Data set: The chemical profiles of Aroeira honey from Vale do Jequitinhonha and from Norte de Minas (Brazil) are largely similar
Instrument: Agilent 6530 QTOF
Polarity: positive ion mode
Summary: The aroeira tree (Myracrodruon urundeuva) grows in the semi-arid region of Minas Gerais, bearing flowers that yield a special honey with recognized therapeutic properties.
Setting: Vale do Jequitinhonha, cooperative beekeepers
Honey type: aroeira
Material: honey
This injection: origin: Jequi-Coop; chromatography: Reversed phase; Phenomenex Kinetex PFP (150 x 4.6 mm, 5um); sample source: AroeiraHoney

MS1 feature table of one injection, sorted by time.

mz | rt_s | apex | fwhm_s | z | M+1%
255.270 | 99 | 1.1e3 | 4 | - | -
315.159 | 99 | 1.3e3 | 9 | - | -
179.071 | 100 | 1.8e3 | 9 | - | -
353.303 | 100 | 1.5e3 | 21 | - | -
135.080 | 100 | 1.1e3 | 9 | - | -
244.941 | 101 | 1.8e3 | 65 | - | -
213.185 | 101 | 1.2e3 | 5 | - | -
263.236 | 101 | 1.1e3 | 16 | - | -
429.238 | 104 | 1.1e3 | 10 | - | -
154.975 | 104 | 1.1e3 | 13 | - | -
382.148 | 105 | 1.5e3 | 9 | - | -
140.955 | 106 | 2.2e3 | 8 | - | -
112.956 | 109 | 1.7e3 | 7 | - | -
116.930 | 109 | 1.4e3 | 14 | - | -
441.803 | 109 | 1.1e3 | 6 | - | -
122.097 | 111 | 3.4e3 | 3 | - | -
109.944 | 111 | 2.0e3 | 3 | - | -
315.156 | 111 | 1.3e3 | 9 | - | -
125.927 | 111 | 1.3e3 | 4 | - | -
142.907 | 111 | 1.1e3 | 16 | - | -
303.147 | 111 | 1.1e3 | 7 | - | -
133.928 | 111 | 1.9e3 | 12 | - | -
107.070 | 111 | 1.3e3 | 4 | - | -
382.146 | 112 | 1.3e3 | 3 | - | -
297.242 | 113 | 1.2e3 | 6 | - | -
105.034 | 113 | 1.2e3 | 9 | - | -
140.958 | 113 | 2.2e3 | 10 | - | -
114.066 | 113 | 1.2e3 | 3 | - | -
232.133 | 115 | 2.8e3 | 58 | - | -
273.185 | 115 | 1.6e3 | 24 | - | -
273.221 | 115 | 1.5e3 | 8 | - | -
122.097 | 116 | 3.3e3 | 2 | - | -
107.085 | 116 | 1.1e3 | 4 | - | -
106.972 | 117 | 1.1e3 | 10 | - | -
234.149 | 118 | 1.4e3 | 45 | - | -
152.980 | 119 | 1.6e3 | 13 | - | -
122.969 | 119 | 1.5e3 | 9 | - | -
203.053 | 120 | 3.1e3 | 55 | - | -
134.942 | 120 | 1.1e3 | 13 | - | -
124.963 | 121 | 1.1e3 | 4 | - | -
120.907 | 122 | 1.1e3 | 9 | - | -
129.054 | 123 | 1.1e3 | 6 | - | -
122.055 | 123 | 1.5e3 | 2 | - | -
109.029 | 124 | 3.8e3 | 9 | - | -
141.003 | 124 | 1.7e3 | 8 | - | -
166.959 | 124 | 4.4e3 | 8 | - | -
161.980 | 124 | 2.8e3 | 5 | - | -
100.956 | 124 | 2.7e3 | 8 | - | -
122.951 | 124 | 1.6e3 | 4 | - | -
110.976 | 124 | 1.5e3 | 9 | - | -
143.056 | 125 | 2.9e3 | 3 | - | -
146.960 | 125 | 2.8e3 | 5 | - | -
234.933 | 125 | 2.3e3 | 4 | 1 | 28
249.046 | 125 | 2.0e3 | 5 | - | -
104.941 | 125 | 1.8e3 | 5 | - | -
129.004 | 125 | 1.7e3 | 4 | - | -
128.024 | 125 | 1.6e3 | 4 | - | -
231.033 | 125 | 1.4e3 | 5 | - | -
139.975 | 125 | 1.4e3 | 3 | - | -
129.020 | 125 | 1.4e3 | 3 | - | -
140.916 | 125 | 1.3e3 | 3 | - | -
204.888 | 125 | 1.3e3 | 6 | - | -
113.007 | 125 | 1.3e3 | 3 | - | -
188.914 | 125 | 4.6e3 | 4 | - | -
214.916 | 125 | 4.2e3 | 3 | - | -
173.935 | 125 | 3.7e3 | 4 | - | -
112.971 | 125 | 3.2e3 | 5 | - | -
347.133 | 125 | 2.4e3 | 3 | - | -
179.902 | 125 | 2.2e3 | 3 | - | -
168.896 | 125 | 2.0e3 | 4 | - | -
190.910 | 125 | 2.0e3 | 6 | - | -
156.961 | 125 | 1.9e3 | 5 | - | -
176.929 | 125 | 1.8e3 | 2 | - | -
223.990 | 125 | 1.5e3 | 2 | - | -
145.015 | 125 | 1.4e3 | 5 | - | -
162.905 | 125 | 1.4e3 | 5 | - | -
192.934 | 125 | 1.3e3 | 5 | - | -
441.298 | 125 | 1.3e3 | 8 | - | -
215.959 | 125 | 1.3e3 | 3 | - | -
180.879 | 125 | 1.3e3 | 5 | - | -
181.903 | 126 | 4.4e3 | 3 | - | -
180.902 | 126 | 3.6e3 | 3 | - | -
172.872 | 126 | 3.5e3 | 4 | - | -
122.097 | 126 | 3.0e3 | 3 | - | -
393.297 | 126 | 2.9e3 | 7 | 1 | 32
116.996 | 126 | 2.0e3 | 6 | - | -
186.040 | 126 | 1.9e3 | 3 | - | -
174.966 | 126 | 1.9e3 | 3 | - | -
297.241 | 126 | 1.4e3 | 5 | - | -
924.012 | 126 | 1.3e3 | 4 | - | -
102.973 | 126 | 1.3e3 | 3 | - | -
118.994 | 126 | 1.3e3 | 3 | - | -
166.896 | 126 | 1.3e3 | 3 | - | -
317.112 | 126 | 1.2e3 | 3 | - | -
178.902 | 126 | 1.2e3 | 5 | - | -
114.970 | 126 | 1.2e3 | 5 | - | -
137.904 | 126 | 1.2e3 | 3 | - | -
261.045 | 126 | 1.2e3 | 5 | - | -
174.872 | 126 | 1.1e3 | 5 | - | -
176.963 | 126 | 1.1e3 | 4 | - | -
429.240 | 126 | 1.8e3 | 5 | - | -
121.954 | 126 | 1.2e3 | 5 | - | -
178.881 | 126 | 1.2e3 | 6 | - | -
143.970 | 127 | 1.8e3 | 5 | - | -
234.871 | 127 | 1.2e3 | 3 | - | -
126.969 | 127 | 1.2e3 | 10 | - | -
154.907 | 127 | 1.5e3 | 5 | - | -
138.964 | 128 | 2.8e3 | 6 | - | -
111.046 | 128 | 1.4e3 | 6 | - | -
133.064 | 128 | 1.3e3 | 20 | - | -
152.903 | 129 | 1.6e3 | 7 | - | -
234.149 | 129 | 1.4e3 | 9 | - | -
152.980 | 129 | 1.3e3 | 7 | - | -
131.930 | 130 | 3.9e3 | 7 | - | -
381.145 | 130 | 3.0e3 | 6 | - | -
118.086 | 130 | 1.9e3 | 5 | - | -
113.965 | 130 | 1.7e3 | 10 | - | -
371.315 | 130 | 1.1e3 | 6 | - | -
127.040 | 130 | 1.3e3 | 5 | - | -
116.932 | 131 | 1.5e3 | 16 | - | -
419.317 | 131 | 1.3e3 | 7 | - | -
174.992 | 131 | 1.2e3 | 16 | - | -
110.977 | 131 | 1.1e3 | 3 | - | -
392.285 | 131 | 1.3e3 | 3 | - | -
106.973 | 131 | 1.2e3 | 6 | - | -
122.968 | 132 | 1.5e3 | 6 | - | -
238.119 | 132 | 1.2e3 | 4 | - | -
274.139 | 132 | 2.6e3 | 6 | - | -
414.269 | 132 | 1.6e3 | 3 | - | -
457.273 | 133 | 2.2e3 | 7 | 1 | 38
431.243 | 133 | 1.9e3 | 7 | 1 | 28
579.358 | 133 | 1.2e3 | 5 | - | -
320.869 | 134 | 1.8e3 | 3 | - | -
124.923 | 134 | 4.3e3 | 3 | - | -
266.843 | 134 | 3.9e3 | 3 | - | -
190.912 | 134 | 2.7e3 | 3 | - | -
426.824 | 134 | 1.9e3 | 3 | - | -
258.898 | 134 | 1.7e3 | 3 | - | -
516.727 | 134 | 1.3e3 | 2 | - | -
130.008 | 134 | 1.1e3 | 14 | - | -
338.844 | 134 | 1.1e3 | 3 | - | -
500.757 | 134 | 1.1e3 | 2 | - | -
292.846 | 135 | 4.5e3 | 2 | - | -
336.843 | 135 | 3.5e3 | 3 | - | -
442.795 | 135 | 2.7e3 | 2 | - | -
282.816 | 135 | 2.5e3 | 3 | - | -
526.757 | 135 | 2.1e3 | 2 | - | -
510.782 | 135 | 2.1e3 | 3 | - | -
358.834 | 135 | 1.9e3 | 3 | - | -
458.771 | 135 | 1.7e3 | 2 | - | -
444.793 | 135 | 1.6e3 | 2 | - | -
432.767 | 135 | 1.4e3 | 2 | - | -
116.891 | 135 | 1.3e3 | 3 | - | -
280.819 | 135 | 4.1e3 | 3 | - | -
212.851 | 135 | 3.6e3 | 4 | - | -
532.704 | 135 | 1.3e3 | 3 | - | -
326.815 | 135 | 1.2e3 | 4 | - | -
409.272 | 136 | 3.5e3 | 7 | 1 | 36
331.131 | 136 | 1.2e3 | 6 | - | -
345.147 | 136 | 1.3e3 | 7 | - | -
369.278 | 136 | 1.3e3 | 7 | - | -
126.055 | 137 | 1.6e3 | 4 | - | -
122.097 | 137 | 1.6e3 | 7 | - | -
485.303 | 137 | 1.2e3 | 7 | - | -
202.069 | 137 | 4.9e3 | 5 | - | -
246.098 | 138 | 2.8e3 | 3 | - | -
340.112 | 138 | 2.3e3 | 5 | - | -
175.118 | 138 | 1.9e3 | 4 | - | -
166.958 | 138 | 1.2e3 | 5 | - | -
288.109 | 138 | 4.9e3 | 4 | - | -
256.130 | 138 | 3.4e3 | 6 | - | -
156.077 | 138 | 3.3e3 | 9 | - | -
356.087 | 138 | 1.7e3 | 4 | - | -
112.956 | 138 | 1.1e3 | 7 | - | -
480.183 | 139 | 3.9e3 | 10 | 1 | 25
220.111 | 139 | 1.6e3 | 3 | - | -
189.158 | 139 | 1.4e3 | 3 | - | -
152.905 | 139 | 1.3e3 | 5 | - | -
121.028 | 139 | 1.2e3 | 6 | - | -
204.087 | 139 | 1.1e3 | 3 | - | -
312.131 | 139 | 4.9e3 | 4 | - | -
136.931 | 139 | 4.1e3 | 6 | - | -
294.118 | 139 | 2.6e3 | 4 | - | -
236.112 | 139 | 2.2e3 | 7 | - | -
120.954 | 139 | 1.6e3 | 6 | - | -
240.940 | 139 | 1.6e3 | 5 | - | -
158.081 | 139 | 1.6e3 | 10 | - | -
113.964 | 139 | 1.6e3 | 6 | - | -
276.108 | 139 | 1.5e3 | 4 | - | -
121.051 | 140 | 5.0e3 | 6 | - | -
116.977 | 140 | 4.0e3 | 7 | - | -
290.122 | 140 | 2.7e3 | 5 | - | -
320.136 | 140 | 2.3e3 | 8 | - | -
128.951 | 140 | 2.0e3 | 7 | - | -
125.034 | 140 | 1.7e3 | 5 | - | -
386.166 | 140 | 1.5e3 | 6 | - | -
116.931 | 140 | 1.1e3 | 4 | - | -
146.082 | 140 | 3.6e3 | 6 | - | -
118.920 | 140 | 2.7e3 | 5 | - | -
118.086 | 140 | 2.3e3 | 7 | - | -
